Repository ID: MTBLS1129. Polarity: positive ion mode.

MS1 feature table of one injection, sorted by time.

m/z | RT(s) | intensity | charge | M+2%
317.110 | 348 | 4.6e3 | 2 | -
259.150 | 348 | 4.2e3 | - | -
562.296 | 348 | 3.9e3 | 1 | 26
532.279 | 348 | 4.9e3 | 1 | -
105.111 | 348 | 4.1e3 | - | -
457.231 | 348 | 4.0e3 | 1 | -
304.300 | 349 | 1.6e4 | 1 | -
237.002 | 349 | 4.2e3 | - | -
255.193 | 350 | 2.4e4 | - | -
482.323 | 350 | 2.2e4 | 1 | -
260.638 | 350 | 5.4e3 | - | -
277.239 | 351 | 7.6e3 | - | -
339.250 | 351 | 5.6e3 | 1 | -
322.293 | 351 | 6.3e3 | 1 | -
256.299 | 351 | 5.5e3 | 1 | -
355.215 | 351 | 4.1e3 | 1 | -
321.261 | 351 | 1.1e4 | - | -
343.245 | 352 | 2.1e4 | - | -
321.265 | 352 | 1.1e4 | - | -
236.999 | 352 | 4.3e3 | - | -
511.156 | 352 | 1.3e4 | 1 | 8
527.131 | 352 | 6.9e3 | 1 | 17
284.292 | 352 | 9.8e3 | 1 | -
415.353 | 353 | 1.1e4 | 1 | -
478.293 | 353 | 9.6e3 | 1 | -
337.271 | 353 | 6.4e3 | - | -
160.986 | 353 | 5.0e3 | - | -
355.209 | 353 | 4.3e3 | - | -
370.354 | 353 | 3.9e3 | - | -
526.295 | 353 | 4.4e3 | - | -
391.245 | 354 | 2.2e4 | 1 | -
361.273 | 354 | 5.8e3 | 1 | -
279.647 | 354 | 3.0e4 | 2 | -
502.293 | 354 | 1.1e4 | - | -
568.339 | 354 | 6.7e3 | 1 | -
231.907 | 354 | 4.6e3 | - | -
542.320 | 355 | 1.2e4 | 1 | -
359.220 | 355 | 7.2e3 | 1 | -
604.288 | 355 | 5.4e3 | - | -
271.660 | 355 | 4.8e3 | - | -
442.352 | 355 | 1.2e4 | 1 | -
291.646 | 355 | 7.3e3 | 2 | -
237.002 | 355 | 4.2e3 | - | -
544.338 | 356 | 2.1e4 | 1 | 7
545.340 | 356 | 5.9e3 | 1 | -
440.274 | 356 | 6.6e3 | 1 | -
291.196 | 356 | 4.4e3 | - | -
440.278 | 356 | 7.1e3 | 1 | -
605.549 | 356 | 5.2e3 | - | -
165.988 | 356 | 3.9e3 | - | -
369.351 | 357 | 1.3e4 | - | -
302.615 | 357 | 7.1e3 | - | -
504.306 | 358 | 2.4e4 | 1 | 4
566.276 | 358 | 1.1e4 | 1 | -
482.551 | 358 | 9.0e3 | - | -
269.647 | 358 | 7.6e3 | - | -
526.294 | 358 | 3.0e4 | 1 | 6
503.185 | 358 | 4.0e3 | - | -
398.325 | 358 | 3.3e4 | 1 | -
303.647 | 359 | 2.2e4 | 2 | -
579.292 | 359 | 8.2e3 | - | -
473.197 | 360 | 1.5e4 | 1 | -
337.273 | 360 | 1.3e4 | 1 | 7
590.320 | 360 | 1.1e4 | 1 | -
516.239 | 360 | 8.2e3 | 1 | -
635.251 | 360 | 6.8e3 | - | -
460.276 | 360 | 6.3e3 | - | -
318.128 | 360 | 4.0e3 | - | -
500.270 | 360 | 1.0e4 | - | -
457.398 | 360 | 9.2e3 | 1 | -
479.187 | 360 | 7.7e3 | - | -
497.197 | 360 | 6.6e3 | 1 | -
455.186 | 360 | 5.2e3 | - | -
524.272 | 360 | 5.1e3 | 1 | -
361.273 | 360 | 6.2e3 | 1 | -
314.305 | 360 | 5.2e3 | 1 | -
101.950 | 361 | 1.1e4 | - | -
100.111 | 361 | 4.6e3 | - | -
343.197 | 361 | 4.0e3 | - | -
77.038 | 361 | 3.9e3 | - | -
603.293 | 361 | 1.9e4 | - | -
659.248 | 361 | 1.1e4 | 1 | -
508.340 | 361 | 6.4e3 | 1 | -
619.276 | 361 | 5.6e3 | - | -
271.660 | 361 | 2.8e4 | 2 | -
520.752 | 361 | 2.8e4 | 1 | -
566.323 | 361 | 2.8e4 | 1 | -
539.313 | 361 | 2.5e4 | 2 | -
321.624 | 361 | 2.3e4 | 2 | -
621.284 | 361 | 1.7e4 | 1 | -
558.293 | 361 | 1.5e4 | 1 | -
483.248 | 361 | 1.3e4 | - | -
520.869 | 361 | 1.2e4 | - | -
643.276 | 361 | 1.1e4 | 1 | 26
627.295 | 361 | 1.1e4 | - | -
313.634 | 361 | 9.5e3 | 2 | -
628.295 | 361 | 8.4e3 | - | -
542.558 | 361 | 7.4e3 | - | -
272.659 | 361 | 6.9e3 | - | -
551.320 | 361 | 6.0e3 | - | -
589.791 | 361 | 4.7e3 | 1 | -
240.099 | 361 | 4.4e3 | - | -
330.127 | 362 | 1.6e4 | - | -
459.354 | 362 | 9.0e3 | - | -
588.311 | 362 | 6.0e3 | 1 | -
330.624 | 362 | 5.8e3 | - | -
319.192 | 362 | 4.8e3 | - | -
327.077 | 362 | 4.5e3 | - | -
436.282 | 363 | 2.9e4 | 1 | 5
236.999 | 363 | 4.1e3 | - | -
472.341 | 363 | 5.1e3 | 1 | -
546.353 | 363 | 8.8e3 | 1 | -
160.986 | 364 | 4.4e3 | - | -
147.035 | 365 | 4.2e3 | - | -
330.335 | 365 | 9.5e3 | 1 | -
303.232 | 365 | 2.6e4 | 1 | -
285.221 | 365 | 4.6e3 | 1 | -
198.939 | 365 | 4.5e3 | - | -
448.342 | 366 | 1.7e4 | 1 | 4
761.585 | 366 | 4.7e3 | 1 | -
447.250 | 366 | 4.1e3 | - | -
218.151 | 366 | 3.9e3 | - | -
272.933 | 366 | 6.5e3 | - | -
239.966 | 366 | 6.3e3 | - | -
466.294 | 367 | 8.7e3 | 1 | -
231.621 | 367 | 4.6e3 | - | -
468.347 | 367 | 4.4e3 | - | -
235.169 | 367 | 1.7e4 | 1 | -
332.330 | 367 | 4.1e3 | - | -
125.087 | 368 | 4.3e3 | - | -
592.289 | 368 | 3.9e3 | - | -
273.646 | 368 | 2.0e4 | 2 | -
528.307 | 368 | 4.9e3 | 1 | -
118.065 | 368 | 1.5e4 | - | -
340.320 | 368 | 7.0e3 | - | -
376.217 | 369 | 5.9e3 | - | -
327.231 | 369 | 2.1e4 | 1 | -
246.623 | 369 | 2.0e4 | 2 | -
319.221 | 369 | 1.8e4 | 1 | -
530.322 | 369 | 1.4e4 | 1 | -
476.273 | 369 | 1.3e4 | 1 | -
492.241 | 369 | 9.0e3 | 1 | -
449.197 | 369 | 8.6e3 | 1 | -
353.200 | 369 | 6.3e3 | - | -
317.178 | 369 | 1.4e4 | - | -
358.204 | 369 | 1.1e4 | - | -
570.354 | 369 | 1.0e4 | 1 | -
546.352 | 369 | 8.8e3 | 1 | -
376.212 | 369 | 6.4e3 | - | -
452.274 | 369 | 4.9e3 | 1 | -
506.358 | 369 | 4.3e3 | - | -
367.224 | 369 | 3.9e3 | - | -
494.294 | 370 | 8.0e3 | 2 | -
342.226 | 370 | 7.0e3 | - | -
335.189 | 370 | 1.7e4 | - | -
336.218 | 370 | 2.2e4 | 1 | -
406.760 | 370 | 2.1e4 | 2 | -
434.737 | 370 | 6.3e3 | 2 | -
374.189 | 370 | 4.6e3 | 2 | -
618.245 | 370 | 3.9e3 | - | -
240.099 | 370 | 3.2e4 | 1 | -
478.325 | 370 | 2.7e4 | - | -
597.281 | 370 | 2.7e4 | 1 | 6
459.249 | 370 | 2.7e4 | 1 | -
276.654 | 370 | 2.0e4 | 2 | -
301.633 | 370 | 1.4e4 | 2 | -
564.314 | 370 | 1.1e4 | 1 | 26
497.972 | 370 | 1.1e4 | - | -
295.193 | 370 | 1.1e4 | - | -
259.658 | 370 | 8.9e3 | 2 | -
502.347 | 370 | 8.6e3 | 1 | -
830.521 | 370 | 8.2e3 | 1 | -
518.732 | 370 | 7.7e3 | - | -
415.764 | 370 | 6.6e3 | - | -
269.647 | 370 | 6.6e3 | - | -
356.527 | 370 | 6.1e3 | 3 | -
586.306 | 370 | 5.8e3 | - | -
762.976 | 370 | 5.8e3 | 2 | -
557.795 | 370 | 4.7e3 | 2 | -
665.258 | 370 | 4.2e3 | 1 | -
991.673 | 370 | 4.2e3 | 1 | -
354.230 | 370 | 4.2e3 | - | -
478.330 | 371 | 2.8e4 | - | -
603.297 | 371 | 2.7e4 | 1 | 5
268.660 | 371 | 2.5e4 | - | -
507.324 | 371 | 1.0e4 | 2 | -
318.621 | 371 | 5.7e3 | - | -
318.118 | 371 | 5.4e3 | - | -
341.200 | 371 | 5.1e3 | - | -
359.199 | 371 | 4.7e3 | - | -
504.342 | 372 | 4.7e3 | - | -
99.513 | 373 | 4.2e3 | - | -
332.329 | 373 | 1.2e4 | 1 | -
328.238 | 373 | 4.0e3 | - | -
185.115 | 373 | 5.5e3 | - | -
140.999 | 374 | 1.0e4 | - | -
399.770 | 374 | 4.7e3 | 2 | -
337.272 | 374 | 6.9e3 | - | -
115.963 | 374 | 6.2e3 | - | -
239.966 | 374 | 6.2e3 | - | -
840.568 | 374 | 4.3e3 | 1 | -
124.086 | 374 | 2.9e4 | - | -
184.002 | 374 | 9.2e3 | - | -
504.309 | 375 | 1.8e4 | - | -
90.507 | 375 | 1.3e4 | - | -
343.225 | 375 | 6.7e3 | - | -
91.505 | 375 | 5.0e3 | - | -
231.907 | 375 | 3.9e3 | - | -
285.221 | 375 | 1.3e4 | 1 | -
359.189 | 375 | 1.2e4 | 1 | -
225.911 | 375 | 3.9e3 | - | -
796.541 | 375 | 1.9e4 | 1 | 10
98.961 | 375 | 8.4e3 | - | -
373.231 | 375 | 4.6e3 | - | -
642.359 | 375 | 4.5e3 | 1 | -
801.494 | 375 | 4.1e3 | 1 | -
292.656 | 375 | 2.1e4 | 2 | -
305.244 | 375 | 9.7e3 | - | -
329.246 | 375 | 8.3e3 | 1 | -
600.350 | 376 | 1.7e4 | 1 | 9
341.179 | 376 | 8.6e3 | 1 | -
267.210 | 376 | 5.5e3 | - | -
319.654 | 376 | 3.9e3 | 2 | -
568.337 | 376 | 3.2e4 | 1 | 7
336.310 | 376 | 1.8e4 | - | -
757.470 | 376 | 1.4e4 | 1 | -
305.248 | 376 | 1.0e4 | - | -
782.565 | 376 | 8.4e3 | 1 | -
151.095 | 376 | 6.5e3 | - | -
484.250 | 376 | 4.6e3 | - | -
780.547 | 376 | 3.9e3 | - | -
274.602 | 376 | 3.9e3 | - | -
291.252 | 376 | 2.5e4 | 1 | -
255.628 | 376 | 1.9e4 | 2 | -
538.248 | 376 | 1.3e4 | - | -
288.600 | 376 | 6.3e3 | - | -
555.235 | 376 | 6.2e3 | - | -
265.596 | 376 | 6.0e3 | - | -
510.213 | 376 | 5.9e3 | - | -
380.334 | 376 | 4.3e3 | - | -
560.227 | 376 | 4.3e3 | - | -
467.209 | 376 | 3.9e3 | - | -
473.269 | 377 | 3.3e4 | 2 | -
454.679 | 377 | 3.2e4 | - | -
357.260 | 377 | 3.0e4 | 1 | -
335.278 | 377 | 2.2e4 | - | -
603.297 | 377 | 1.8e4 | 1 | 14
490.224 | 377 | 1.6e4 | 1 | -
454.792 | 377 | 1.2e4 | - | -
433.231 | 377 | 1.1e4 | 1 | -
472.214 | 377 | 9.3e3 | - | -
474.261 | 377 | 5.9e3 | - | -
492.739 | 377 | 5.4e3 | - | -
465.278 | 377 | 4.5e3 | 2 | -
238.636 | 377 | 4.3e3 | - | -
945.522 | 377 | 1.7e4 | 1 | 15
259.147 | 377 | 1.1e4 | - | -
505.274 | 377 | 8.9e3 | 2 | -
431.187 | 377 | 5.5e3 | - | -
375.200 | 377 | 5.1e3 | - | -
450.360 | 377 | 4.8e3 | - | -
691.456 | 377 | 4.4e3 | - | -
393.240 | 377 | 4.3e3 | - | -
513.261 | 377 | 2.3e4 | 2 | -
314.276 | 377 | 1.8e4 | 1 | -
282.281 | 377 | 1.2e4 | - | -
993.121 | 377 | 9.4e3 | 1 | -
739.904 | 377 | 7.2e3 | 2 | -
463.766 | 377 | 7.1e3 | 2 | -
418.757 | 377 | 6.8e3 | 2 | -
494.518 | 377 | 5.4e3 | - | -
474.750 | 377 | 5.1e3 | 1 | -
988.064 | 377 | 4.6e3 | - | -
907.580 | 377 | 4.5e3 | 1 | -
486.300 | 378 | 2.9e4 | 2 | -
971.592 | 378 | 1.2e4 | 1 | 25
752.941 | 378 | 1.2e4 | 1 | -
482.736 | 378 | 1.2e4 | 2 | -
472.768 | 378 | 1.1e4 | - | -
792.438 | 378 | 7.4e3 | 2 | -
647.436 | 378 | 7.2e3 | 1 | -
463.760 | 378 | 7.0e3 | 2 | -
760.926 | 378 | 6.6e3 | 2 | -
506.279 | 378 | 5.1e3 | - | -
729.415 | 378 | 4.5e3 | - | -
143.952 | 378 | 4.2e3 | - | -
366.336 | 378 | 1.4e4 | 1 | -
989.599 | 378 | 1.1e4 | - | -
990.121 | 378 | 8.3e3 | - | -
837.843 | 378 | 6.6e3 | 3 | -
981.637 | 378 | 6.4e3 | 2 | -
544.279 | 378 | 5.6e3 | - | -
990.620 | 378 | 4.6e3 | - | -
660.493 | 378 | 4.5e3 | - | -
503.276 | 378 | 1.9e4 | - | -
289.177 | 378 | 1.9e4 | - | -
268.318 | 378 | 1.1e4 | - | -
685.391 | 378 | 9.2e3 | 1 | -
414.756 | 378 | 8.7e3 | 2 | -
269.647 | 379 | 2.6e4 | - | -
258.643 | 379 | 2.1e4 | - | -
177.957 | 379 | 1.7e4 | - | -
522.798 | 379 | 1.6e4 | 1 | -
500.984 | 379 | 1.6e4 | - | -
926.516 | 379 | 9.9e3 | 1 | -
502.346 | 379 | 9.3e3 | - | -
730.401 | 379 | 8.4e3 | 2 | -
270.144 | 379 | 8.2e3 | - | -
336.219 | 379 | 7.0e3 | - | -
517.814 | 379 | 6.9e3 | - | -
298.144 | 379 | 5.6e3 | - | -
297.648 | 379 | 4.5e3 | - | -
540.306 | 379 | 3.9e3 | - | -
499.473 | 379 | 3.2e4 | - | -
992.395 | 379 | 2.9e4 | - | -
517.312 | 379 | 2.7e4 | - | -
525.299 | 379 | 2.5e4 | 2 | -
502.213 | 379 | 2.2e4 | - | -
771.965 | 379 | 2.2e4 | 2 | -
518.732 | 379 | 1.9e4 | - | -
516.047 | 379 | 1.8e4 | - | -
269.160 | 379 | 1.7e4 | - | -
507.552 | 379 | 1.4e4 | - | -
478.554 | 379 | 1.2e4 | - | -
485.775 | 379 | 1.2e4 | - | -
342.336 | 379 | 1.0e4 | 1 | -
997.677 | 379 | 8.4e3 | - | -
796.971 | 379 | 8.3e3 | - | -
641.365 | 379 | 8.1e3 | 1 | 20
140.543 | 379 | 7.5e3 | - | -
159.947 | 379 | 7.4e3 | - | -
296.056 | 379 | 5.9e3 | - | -
763.619 | 379 | 5.7e3 | - | -
200.973 | 379 | 4.4e3 | - | -
539.288 | 379 | 3.9e3 | - | -
444.367 | 379 | 1.5e4 | - | -
521.640 | 379 | 1.4e4 | 3 | -
536.295 | 379 | 9.5e3 | - | -
291.618 | 379 | 7.6e3 | 2 | -
314.030 | 379 | 6.5e3 | - | -
148.533 | 379 | 6.4e3 | - | -
681.423 | 379 | 6.2e3 | 3 | -
268.824 | 379 | 6.1e3 | - | -
516.645 | 379 | 5.3e3 | 3 | -
872.858 | 379 | 4.2e3 | 3 | -
275.131 | 379 | 4.0e3 | - | -
351.201 | 380 | 1.4e4 | 3 | -
297.148 | 380 | 1.4e4 | - | -
289.679 | 380 | 7.6e3 | - | -
603.412 | 380 | 6.2e3 | - | -
564.772 | 380 | 5.4e3 | - | -
136.931 | 380 | 4.9e3 | - | -
783.957 | 380 | 4.2e3 | - | -
321.182 | 380 | 3.9e3 | - | -
775.984 | 380 | 2.2e4 | 2 | -
564.315 | 380 | 2.2e4 | 1 | -
374.189 | 380 | 1.4e4 | 2 | -
534.792 | 380 | 1.1e4 | 1 | -
543.273 | 380 | 8.5e3 | 2 | -
290.176 | 380 | 4.2e3 | - | -
765.979 | 380 | 2.9e4 | 2 | -
535.295 | 380 | 2.8e4 | - | -
557.797 | 380 | 1.2e4 | 2 | -
797.475 | 380 | 1.2e4 | 2 | -
565.782 | 380 | 1.2e4 | 2 | -
553.795 | 380 | 1.1e4 | 2 | -
805.465 | 380 | 1.0e4 | 2 | -
557.290 | 380 | 6.4e3 | - | -
768.002 | 380 | 5.8e3 | 2 | -
789.975 | 380 | 3.9e3 | - | -
559.383 | 381 | 1.1e4 | - | -
240.099 | 381 | 1.0e4 | - | -
277.665 | 381 | 1.0e4 | - | -
318.119 | 381 | 7.7e3 | - | -
788.985 | 381 | 7.2e3 | 2 | -
416.770 | 381 | 6.0e3 | 2 | -
539.310 | 381 | 4.4e3 | 2 | -
427.764 | 381 | 4.3e3 | - | -
301.635 | 381 | 1.6e4 | 2 | -
318.617 | 381 | 8.2e3 | - | -
602.271 | 381 | 6.7e3 | - | -
586.304 | 381 | 6.7e3 | - | -
105.110 | 381 | 4.7e3 | - | -
504.347 | 381 | 4.7e3 | - | -
778.988 | 381 | 4.6e3 | - | -
299.170 | 381 | 4.5e3 | - | -
665.260 | 381 | 4.2e3 | - | -
522.589 | 381 | 2.1e4 | - | -
272.666 | 381 | 9.7e3 | 1 | -
306.127 | 381 | 9.4e3 | 2 | -
604.435 | 381 | 4.6e3 | - | -
310.622 | 381 | 4.2e3 | - | -
603.296 | 381 | 1.7e4 | 1 | 15
555.293 | 381 | 1.6e4 | 1 | -
606.308 | 381 | 1.1e4 | 1 | -
560.407 | 381 | 8.7e3 | - | -
553.313 | 381 | 5.9e3 | - | -
532.619 | 381 | 5.6e3 | - | -
435.306 | 381 | 5.3e3 | 2 | -
365.136 | 381 | 5.1e3 | - | -
